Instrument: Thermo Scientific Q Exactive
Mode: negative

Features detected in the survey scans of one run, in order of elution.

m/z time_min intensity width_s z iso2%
464.213 1.89 3.4e4 5 - -
554.282 1.89 3.2e4 4 - -
367.358 1.89 3.1e4 6 - -
337.311 1.89 3.0e4 4 - -
265.148 1.89 2.9e4 10 - -
401.218 1.89 2.9e4 10 - -
156.075 1.89 2.9e4 10 - -
498.219 1.89 2.8e4 4 - -
305.082 1.89 2.4e4 9 - -
426.198 1.90 1.5e5 7 1 -
363.203 1.90 1.2e5 9 1 -
442.193 1.90 1.1e5 6 - -
355.188 1.90 9.5e4 8 - -
438.198 1.90 9.4e4 6 - -
158.072 1.90 9.3e4 24 - -
519.347 1.90 8.8e4 14 - -
484.240 1.90 8.6e4 7 - -
118.918 1.90 8.4e4 11 - -
482.224 1.90 8.0e4 6 - -
230.103 1.90 7.3e4 5 - -
500.235 1.90 7.3e4 6 - -
361.187 1.90 7.1e4 10 - -
137.061 1.90 6.6e4 10 - -
466.229 1.90 6.2e4 7 - -
235.182 1.90 5.9e4 5 - -
241.156 1.90 5.7e4 16 - -
496.240 1.90 5.7e4 5 - -
191.108 1.90 5.5e4 15 - -
419.229 1.90 5.2e4 10 - -
249.956 1.90 4.3e4 62 - -
156.060 1.90 4.3e4 17 - -
377.218 1.90 4.3e4 7 - -
456.209 1.90 4.3e4 4 - -
132.992 1.90 4.2e4 28 - -
205.160 1.90 4.2e4 8 - -
396.151 1.90 4.0e4 7 - -
151.076 1.90 3.7e4 13 - -
477.270 1.90 3.6e4 8 - -
195.103 1.90 3.6e4 13 - -
535.291 1.90 3.4e4 6 - -
